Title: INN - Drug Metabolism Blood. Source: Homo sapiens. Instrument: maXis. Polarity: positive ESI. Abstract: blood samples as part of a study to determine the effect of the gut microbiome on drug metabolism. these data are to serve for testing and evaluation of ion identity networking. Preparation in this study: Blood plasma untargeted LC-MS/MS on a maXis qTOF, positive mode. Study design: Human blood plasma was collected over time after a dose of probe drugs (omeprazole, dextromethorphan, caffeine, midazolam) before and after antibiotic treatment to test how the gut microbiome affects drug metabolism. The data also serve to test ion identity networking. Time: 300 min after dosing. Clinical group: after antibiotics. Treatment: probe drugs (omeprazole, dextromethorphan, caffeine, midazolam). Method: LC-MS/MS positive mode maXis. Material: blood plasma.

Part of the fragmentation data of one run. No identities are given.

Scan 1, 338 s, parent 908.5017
138.9712(13)
266.9933(10)
283.0240(23)
285.0013(9)
305.9808(79)
306.9843(12)
323.2593(10)
341.3019(15)
370.2229(9)
506.3873(9)
525.6420(14)
578.5148(10)
600.2310(13)
845.5458(10)
871.5178(10)
887.5684(10)
906.5048(15)
908.5007(100)

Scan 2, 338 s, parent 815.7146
125.0012(2)
184.0732(100)
185.0781(10)
811.6024(3)
812.6157(15)
813.6162(4)
813.6910(3)

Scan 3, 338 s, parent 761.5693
184.0734(100)
185.0762(6)

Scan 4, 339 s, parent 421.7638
163.0040(18)
169.0235(20)
171.0315(15)
184.0717(88)
191.0411(16)
199.0278(19)
199.0464(17)
205.0163(18)
242.8465(15)
295.8565(16)
317.2176(27)
335.1588(16)
337.1678(100)
338.1702(16)
353.1615(16)
357.9124(17)
401.3314(31)
419.3400(20)

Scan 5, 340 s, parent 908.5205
265.0158(12)
283.0198(19)
305.9779(90)
306.9840(34)
489.3612(11)
489.6982(10)
526.3529(15)
574.4975(11)
625.2933(10)
627.5338(10)
628.2613(11)
649.5074(10)
736.6597(10)
739.3781(10)
783.5707(13)
809.5825(10)
824.6776(10)
908.5107(100)

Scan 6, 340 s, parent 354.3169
99.0608(9)
113.0740(20)
127.0940(7)
127.1468(9)
131.0871(9)
147.0860(16)
165.0991(7)
167.1764(7)
177.1269(7)
241.1375(7)
245.1881(9)
313.2917(21)
314.2925(14)
314.9703(6)
331.3023(100)
332.3104(30)
333.3130(6)
354.3168(28)

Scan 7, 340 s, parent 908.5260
184.0782(8)
221.9285(9)
256.9320(8)
305.9819(100)
306.9745(17)
317.0854(8)
369.2207(9)
424.3839(7)
495.3484(9)
624.2300(11)
627.5344(14)
782.5779(8)
806.5623(12)
824.6358(12)
863.5886(9)
904.7187(11)
905.7173(8)
906.5059(10)

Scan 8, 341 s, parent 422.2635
97.0904(51)
151.9876(54)
171.1854(51)
181.0295(64)
184.0739(54)
185.0166(46)
185.0506(48)
189.0057(93)
193.0549(85)
194.1636(46)
195.0452(46)
203.0170(100)
239.0593(52)
241.0574(48)
335.1661(51)
337.1686(88)
339.1609(54)
360.2084(64)

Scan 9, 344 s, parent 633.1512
115.9653(4)
223.0627(5)
225.0594(7)
254.1089(4)
299.0754(4)
341.0104(4)
355.0769(5)
357.0647(10)
371.1036(20)
372.0967(8)
373.1096(5)
374.0941(7)
430.0805(4)
465.3824(4)
630.0778(5)
630.4114(4)
631.4068(6)
633.1542(100)

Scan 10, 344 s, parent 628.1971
207.0327(16)
223.0646(56)
225.0428(15)
266.9975(28)
281.0486(33)
285.0124(14)
297.0828(24)
299.0599(27)
331.0995(28)
355.0692(100)
356.0732(40)
357.0681(17)
359.0287(20)
371.1013(84)
372.1058(54)
373.0877(16)
374.1052(16)
445.1190(19)

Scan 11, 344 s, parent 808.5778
125.0000(2)
146.9818(6)
184.0733(100)
185.0755(4)
603.5402(5)
625.5187(9)
626.5189(4)
749.5082(15)
750.5117(7)
808.5839(45)

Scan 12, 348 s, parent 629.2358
207.0320(9)
279.2453(10)
283.1227(10)
284.1152(10)
298.1231(7)
299.1106(8)
299.1349(12)
331.0722(13)
331.1032(100)
332.1026(32)
343.1040(19)
344.1009(12)
371.1000(15)
374.3060(8)
501.2697(8)
627.3828(18)
627.4269(9)
629.2332(81)

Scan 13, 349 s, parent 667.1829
184.0732(20)
204.9684(15)
299.1436(19)
451.1461(17)
588.1544(13)
622.1849(21)
629.1750(17)
629.2369(17)
631.1660(100)
631.3764(14)
632.1660(88)
649.1998(20)
663.1407(23)
664.1548(15)
664.4354(27)
664.8303(14)
665.2173(24)
667.1860(48)

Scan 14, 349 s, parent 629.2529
190.9075(9)
205.0216(10)
262.0839(11)
264.9751(8)
283.1090(21)
331.1016(100)
332.1039(11)
344.1038(21)
371.1051(10)
371.1743(8)
373.0973(14)
448.1171(10)
499.9539(10)
546.9750(9)
560.4268(11)
573.4249(9)
625.8346(10)
627.4548(16)

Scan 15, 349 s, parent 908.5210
266.9891(6)
282.9680(7)
283.0206(7)
286.9847(7)
305.9811(65)
306.9812(15)
308.9884(8)
325.2906(6)
437.1817(6)
567.4348(7)
646.2584(7)
649.5129(11)
668.5499(6)
760.5836(7)
901.4924(7)
905.7268(7)
906.4986(13)
908.5098(100)

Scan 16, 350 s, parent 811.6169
146.9819(6)
184.0734(100)
603.5372(5)
604.5538(3)
625.5176(8)
626.5144(7)
749.5018(8)
750.5157(5)
808.5831(38)
809.5875(19)

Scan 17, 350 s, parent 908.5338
184.0755(12)
185.0795(8)
246.9097(11)
281.0198(10)
283.0100(10)
288.9769(11)
305.9821(100)
448.2201(10)
473.9238(8)
546.3641(10)
603.5266(9)
608.9112(8)
640.4872(9)
651.5230(11)
734.5900(8)
737.3134(8)
889.5544(8)
906.5068(17)

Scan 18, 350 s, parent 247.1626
80.9482(6)
119.9756(6)
124.0871(100)
125.0874(8)
148.0858(20)
189.1160(11)
206.1475(8)
217.8882(7)
221.8615(8)

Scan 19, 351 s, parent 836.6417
124.9987(4)
152.0077(5)
166.0594(4)
184.0732(100)
248.2476(4)
503.3834(4)
577.5103(4)
601.5619(4)
654.6123(5)
655.1167(4)
664.4768(5)
681.7354(4)
774.5153(5)
782.5530(4)
782.6031(6)
832.5797(5)
833.5786(9)
834.6007(14)

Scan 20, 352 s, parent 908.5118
184.0786(9)
246.9088(10)
265.1362(8)
275.1855(11)
283.0208(37)
305.9781(62)
306.9800(20)
527.1527(7)
611.2753(7)
623.3970(7)
627.5427(16)
631.2925(10)
639.5015(7)
696.5643(8)
755.0736(7)
889.5017(10)
906.5118(19)
908.5097(100)

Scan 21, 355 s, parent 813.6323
184.0736(100)
185.0755(9)
186.0782(2)
626.5174(3)
750.5148(4)
809.5869(11)
810.5947(17)
811.6006(6)
811.6687(3)

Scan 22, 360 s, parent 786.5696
184.0731(100)
185.0764(5)

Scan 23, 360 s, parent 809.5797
146.9819(7)
184.0740(100)
185.0775(4)
524.3697(2)
603.5345(5)
604.5336(3)
625.5154(19)
626.5161(8)
627.5180(3)
749.5049(17)
750.5162(13)
751.5109(3)
809.5871(33)

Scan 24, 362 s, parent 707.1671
109.1015(5)
153.0908(6)
184.0739(9)
223.0664(5)
227.0381(5)
299.0638(7)
301.0688(5)
309.1720(6)
357.0619(7)
365.0299(5)
371.1020(9)
373.1016(7)
432.0839(6)
433.0774(5)
703.5508(7)
704.5862(6)
705.5112(5)
707.1731(100)

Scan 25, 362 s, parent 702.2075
222.0868(19)
223.0638(50)
224.0654(26)
266.9973(27)
268.9936(18)
281.0522(25)
297.0816(25)
299.0667(20)
316.0956(24)
355.0727(100)
356.0731(39)
359.0292(39)
371.1083(58)
372.1048(29)
431.1015(28)
446.1329(31)
698.4847(20)
699.9676(18)

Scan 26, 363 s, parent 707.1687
223.0668(6)
266.9911(2)
285.0019(3)
297.0806(3)
299.0883(4)
355.0704(5)
356.0709(5)
357.0729(8)
371.1049(11)
372.1119(5)
373.0938(6)
429.0794(3)
431.0933(3)
432.0819(3)
445.1143(2)
447.1242(5)
449.1180(3)
707.1711(100)

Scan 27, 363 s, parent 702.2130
184.0768(17)
223.0629(53)
266.9982(20)
281.0513(24)
285.0113(30)
297.0854(23)
299.0580(30)
341.0174(26)
355.0720(100)
356.0676(30)
357.0650(19)
359.0383(36)
371.1035(65)
372.0998(30)
429.0868(32)
430.0920(22)
445.1157(37)
446.1121(16)

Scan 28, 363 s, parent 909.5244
184.0722(21)
239.1339(8)
246.1195(6)
246.8419(7)
264.2691(7)
283.0177(16)
303.9808(6)
305.9792(100)
626.2806(7)
628.5446(9)
651.5494(7)
723.4953(6)
778.5513(6)
786.6454(7)
808.6173(6)
861.5116(7)
906.4977(6)
906.5392(10)

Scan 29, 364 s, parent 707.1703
159.1264(2)
184.0726(4)
223.0730(7)
226.0480(2)
341.0271(2)
355.0742(2)
357.0703(8)
360.0212(2)
371.1028(5)
372.1046(5)
373.0992(7)
431.0903(4)
432.0852(2)
433.0974(2)
446.1180(4)
447.1267(4)
448.1175(6)
707.1682(100)

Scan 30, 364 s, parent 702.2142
167.0524(12)
207.0318(15)
223.0691(23)
225.0442(12)
267.0009(18)
281.0498(20)
299.0746(11)
300.0627(12)
355.0714(70)
356.0721(29)
371.1046(100)
372.1029(40)
373.1016(14)
429.0934(37)
431.0975(13)
445.1245(32)
446.1244(13)
447.1383(13)

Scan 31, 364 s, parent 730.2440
117.9638(10)
184.0738(100)
223.8813(10)
257.0912(12)
339.2900(50)
391.0181(7)
393.3072(11)
423.2454(9)
441.2443(10)
443.1266(14)
527.1115(9)
561.3203(10)
589.5814(19)
685.4357(21)
686.4423(24)
687.4399(14)
687.5632(8)
697.3175(10)

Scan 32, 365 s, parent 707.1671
223.0681(8)
297.0868(6)
298.8659(4)
337.0418(3)
355.0753(9)
356.0685(5)
360.0301(4)
371.1028(5)
373.0979(8)
374.0927(5)
375.0751(4)
417.0305(3)
430.0803(4)
446.1174(6)
621.5317(3)
703.9116(3)
704.5692(5)
707.1691(100)

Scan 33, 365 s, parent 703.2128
184.0705(15)
223.0631(17)
281.0500(18)
297.0810(33)
299.0622(21)
301.0626(18)
307.9320(13)
341.0231(17)
355.0679(85)
356.0700(48)
357.0676(19)
359.0284(27)
360.0381(14)
371.1025(100)
429.0902(43)
445.1181(42)
446.1284(24)
701.4231(16)

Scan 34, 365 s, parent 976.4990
121.9548(10)
146.9815(19)
242.8322(9)
437.1136(12)
625.5250(19)
626.5213(15)
654.8843(10)
695.5808(9)
749.4979(8)
750.5013(10)
774.9486(8)
782.4403(10)
806.9593(8)
808.5847(100)
809.5043(10)
809.5808(52)
810.6184(35)
902.5036(8)

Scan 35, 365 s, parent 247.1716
80.9475(5)
123.8755(6)
124.0866(100)
125.0884(19)
147.0839(4)
148.0863(11)
165.1150(6)
165.9678(5)
189.1109(11)
201.1142(3)
204.8499(4)
205.8844(7)
206.1452(6)
223.8614(4)
232.8679(5)
233.8691(3)
247.1696(22)

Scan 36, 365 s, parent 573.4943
123.0412(12)
190.9052(6)
192.8892(9)
208.8925(13)
223.1584(8)
252.8764(9)
256.9848(11)
269.8583(6)
281.0534(9)
312.3314(8)
344.9879(8)
461.6882(6)
488.7120(6)
498.4377(6)
559.4703(8)
570.5861(7)
571.4071(8)
573.4965(100)

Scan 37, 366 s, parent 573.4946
90.9775(7)
269.0073(4)
343.1130(6)
354.2448(6)
371.2551(8)
383.3191(6)
400.7402(4)
461.4029(5)
464.7108(5)
505.0548(7)
509.9953(6)
515.3593(5)
533.1503(4)
534.9695(5)
541.4502(7)
570.5345(4)
571.2845(5)
573.4937(100)

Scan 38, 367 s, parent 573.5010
252.8792(4)
326.9600(4)
328.8268(3)
347.0561(7)
354.7176(3)
354.8770(4)
372.9702(5)
383.1566(4)
445.1761(3)
459.3481(6)
460.1273(3)
515.4393(5)
560.0149(5)
570.5670(4)
571.3134(5)
571.4447(4)
571.4808(4)
573.4952(100)

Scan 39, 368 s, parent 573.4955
109.1017(10)
230.9378(7)
253.8326(12)
299.2617(6)
301.0905(7)
361.9056(9)
368.8100(7)
371.1771(9)
403.0439(7)
473.3799(8)
513.3819(8)
514.0069(6)
529.0292(8)
530.9837(7)
559.4765(7)
570.3859(6)
571.4205(6)
573.5004(100)

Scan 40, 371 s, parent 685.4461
219.0596(6)
237.1469(5)
257.0429(6)
262.1761(6)
275.9922(8)
305.2444(7)
313.7953(5)
318.2124(8)
342.7681(5)
353.2720(6)
369.9025(8)
370.9882(6)
495.9773(8)
584.9692(5)
664.4512(8)
681.6449(6)
683.4246(9)
685.4427(100)

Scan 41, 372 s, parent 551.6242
135.0621(70)
190.9042(51)
203.0630(53)
295.2804(47)
296.2556(58)
298.3454(75)
311.0288(51)
313.2803(47)
352.0627(56)
359.8302(63)
369.0494(53)
468.6841(65)
468.9893(51)
506.3686(54)
509.3144(51)
518.8586(58)
536.4503(67)
549.4624(100)

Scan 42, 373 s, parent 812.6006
86.0959(2)
125.0001(3)
146.9841(7)
184.0733(100)
185.0759(5)
603.5312(5)
604.5325(4)
625.5212(8)
626.5120(9)
627.5196(3)
749.5022(7)
750.5051(10)
751.5089(4)
808.5825(45)
809.5894(43)
810.5995(30)

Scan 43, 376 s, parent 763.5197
101.0715(3)
184.0736(100)
185.0768(4)
186.0766(2)
760.5864(36)
761.5871(17)

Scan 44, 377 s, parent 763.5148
101.0708(5)
184.0739(100)
185.0783(6)
760.5867(39)
761.5887(22)

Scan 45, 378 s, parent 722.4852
184.0729(2)
327.0805(2)
439.2015(4)
495.2678(4)
551.3342(5)
552.3336(3)
607.3929(14)
608.3983(7)
663.3226(2)
663.4548(76)
664.4593(21)
665.4610(10)
685.4383(100)
686.4355(38)
687.4398(4)
719.4612(2)
719.5378(3)

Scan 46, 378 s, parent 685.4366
685.3300(1)
685.4366(100)

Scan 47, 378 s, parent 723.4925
495.2683(6)
551.3312(9)
552.3322(3)
607.3885(4)
608.4008(4)
663.4576(15)
664.4620(6)
685.4340(100)
686.4396(44)
687.4388(7)
703.4478(3)

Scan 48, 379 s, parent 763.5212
101.0714(8)
184.0739(100)
185.0762(6)
760.5855(35)
761.5884(15)

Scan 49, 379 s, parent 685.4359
685.3601(1)
685.4361(100)

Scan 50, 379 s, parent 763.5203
101.0701(11)
184.0461(2)
184.0737(100)
185.0747(3)
760.5842(37)
761.5923(26)

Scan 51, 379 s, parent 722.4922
439.1942(2)
495.2654(3)
496.2708(3)
551.3387(5)
552.3453(3)
607.3901(7)
608.3922(6)
663.4506(19)
664.4517(3)
665.4671(2)
685.4343(100)
686.4396(31)
687.4584(4)

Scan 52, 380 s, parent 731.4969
75.0561(5)
165.1272(6)
184.0744(32)
279.9963(5)
284.8102(5)
339.2945(13)
448.3166(6)
581.0070(5)
590.7277(7)
641.1694(4)
645.1314(6)
685.4321(7)
686.4395(60)
687.4398(100)
688.4443(25)
705.4465(6)
717.5318(5)
731.4962(7)

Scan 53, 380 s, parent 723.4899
495.2682(5)
551.3270(3)
607.3901(6)
608.3919(2)
663.4551(14)
664.4577(7)
685.4363(100)
686.4387(33)
687.4453(5)

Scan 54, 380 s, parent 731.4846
120.9922(4)
172.1136(5)
184.0720(18)
212.0685(5)
247.1175(7)
278.9431(7)
339.2860(5)
370.3540(4)
495.2678(6)
551.3542(5)
629.4574(5)
647.4620(10)
682.6902(7)
686.4422(55)
686.8571(5)
687.3677(11)
687.4375(100)
688.4445(35)

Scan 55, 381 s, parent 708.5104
362.1938(12)
383.1393(17)
439.1999(20)
440.2065(10)
449.8015(8)
495.2711(29)
496.2692(17)
506.4578(10)
551.3267(42)
552.3292(13)
607.3878(62)
608.4005(32)
609.4009(13)
663.4507(100)
663.6063(9)
664.4553(81)
665.4882(11)
708.5174(45)

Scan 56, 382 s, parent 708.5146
167.1028(8)
208.8866(12)
244.8436(9)
336.0638(9)
369.3518(13)
439.1912(10)
495.1627(11)
495.2702(35)
504.6725(8)
551.3298(39)
607.3909(77)
608.3965(23)
609.3888(13)
663.4484(100)
664.4529(57)
665.4674(16)
687.4590(9)
708.5156(35)

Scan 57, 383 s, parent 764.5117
101.0710(18)
124.9990(3)
184.0734(100)
185.0760(7)
760.5847(26)
761.5906(37)
762.5281(3)
762.5947(10)

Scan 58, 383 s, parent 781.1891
167.0549(3)
184.0732(100)
223.0671(4)
281.0518(4)
299.0613(4)
355.0702(11)
356.0700(6)
357.0727(8)
371.1042(11)
372.1053(10)
373.1016(7)
429.0891(4)
430.0924(4)
446.1307(5)
447.1193(6)
723.4923(4)
724.4998(5)
781.1901(72)

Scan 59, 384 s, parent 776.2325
167.0574(20)
184.0727(21)
223.0662(27)
281.0523(25)
285.0064(20)
297.0829(30)
299.0601(63)
355.0687(84)
356.0735(36)
359.0323(24)
371.1057(100)
372.0996(33)
389.1121(19)
429.0901(61)
445.1210(27)
446.1181(29)
447.1148(18)
448.1169(18)

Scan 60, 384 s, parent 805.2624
127.1514(12)
143.0723(11)
146.9785(36)
184.0746(53)
195.0956(13)
298.7938(12)
344.8676(12)
465.2313(18)
468.7324(11)
603.5310(33)
605.5311(20)
625.5161(58)
626.5187(12)
635.4246(13)
749.5088(100)
750.5129(32)
795.9216(13)
801.6840(17)

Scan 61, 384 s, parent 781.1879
146.9805(4)
184.0739(100)
300.0626(4)
301.0635(4)
355.0727(8)
356.0698(5)
357.0673(7)
371.1003(9)
372.1019(11)
373.1006(13)
374.1046(4)
429.0891(5)
431.0958(6)
446.1275(4)
599.4986(4)
723.4874(6)
724.4847(3)
781.1854(74)

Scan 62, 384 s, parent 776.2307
223.0636(19)
225.0430(17)
281.0492(37)
285.0060(19)
297.0852(16)
300.0654(20)
341.0172(39)
355.0696(100)
356.0732(35)
357.0692(21)
359.0258(33)
371.1023(92)
372.1013(64)
373.1006(49)
429.0934(40)
445.1194(17)
446.1185(23)
447.1175(20)

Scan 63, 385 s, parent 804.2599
146.9811(26)
149.1042(20)
184.0713(93)
334.8079(15)
369.7902(15)
469.2664(16)
504.3510(14)
508.8036(14)
548.0355(16)
603.5410(33)
625.5295(56)
626.5119(31)
665.3074(14)
748.5708(18)
749.5069(100)
750.5220(25)
751.5070(26)
801.1529(18)

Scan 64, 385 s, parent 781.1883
146.9818(5)
184.0731(100)
299.0637(3)
341.0130(3)
355.0734(6)
356.0695(5)
357.0685(4)
371.0995(7)
372.0982(3)
373.0976(4)
429.0905(3)
445.1230(3)
446.1183(5)
599.5044(4)
600.4960(3)
723.4983(4)
724.4958(3)
781.1884(50)

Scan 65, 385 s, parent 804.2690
86.0994(26)
146.9804(70)
179.1011(29)
184.0741(98)
190.9042(30)
203.1817(28)
524.3162(30)
551.5034(22)
603.5460(35)
625.5207(63)
626.4745(22)
626.5294(22)
629.6427(46)
647.4786(22)
672.3400(28)
749.5057(100)
750.5197(60)
802.5698(38)

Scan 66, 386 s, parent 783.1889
124.0865(3)
184.0737(100)
185.0763(4)
723.5031(2)
781.1863(12)
783.1865(8)

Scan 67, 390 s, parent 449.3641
97.0689(10)
175.0289(6)
213.0420(5)
226.9549(8)
280.2597(8)
302.8198(5)
364.3551(6)
370.3500(5)
383.7689(8)
387.9634(7)
419.1015(7)
419.2957(4)
423.1722(4)
432.9859(13)
447.3539(12)
447.3898(10)
449.3624(100)

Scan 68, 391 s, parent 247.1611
80.9464(6)
107.0585(7)
107.9688(7)
124.0890(100)
125.0901(23)
125.9146(5)
136.9724(8)
148.0864(4)
165.1197(13)
189.1132(5)
199.9895(7)
206.1211(9)
212.8765(9)
228.2291(4)
232.8547(6)
247.1648(24)

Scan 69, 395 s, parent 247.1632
124.0863(100)
125.0893(18)
148.0847(8)
165.1084(11)
176.8671(5)
189.1142(7)
203.0940(6)
206.1471(10)
228.2351(5)

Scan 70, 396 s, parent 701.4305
199.9680(9)
206.8960(9)
285.0153(8)
301.7897(10)
315.0709(8)
333.2007(8)
355.0715(11)
399.9385(11)
407.3257(9)
429.0809(12)
437.2856(9)
445.1223(11)
564.1440(9)
631.1390(10)
647.5988(10)
657.3226(9)
677.0152(12)
701.4281(100)

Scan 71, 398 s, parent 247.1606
124.0634(5)
124.0869(100)
125.0918(9)
135.1189(6)
148.0856(15)
162.8987(5)
166.1127(7)
235.8899(4)
245.1400(2)
247.1621(13)

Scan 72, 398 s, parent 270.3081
229.2690(47)
253.2317(44)
254.2482(100)

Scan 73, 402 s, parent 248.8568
80.9483(20)
124.0878(100)
125.0907(60)
148.0864(12)
149.0897(13)
165.0650(10)
166.1209(8)
189.1197(8)
208.1230(11)
247.1353(8)
247.1712(8)

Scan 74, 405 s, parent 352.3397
75.0266(7)
77.0459(8)
80.9455(6)
133.1037(6)
145.1024(8)
146.1058(7)
153.1654(8)
161.1312(9)
175.1488(7)
189.2423(6)
224.0536(8)
234.1881(8)
285.0497(6)
329.3252(100)
330.3265(23)
347.3393(13)
348.3477(6)
352.3374(54)
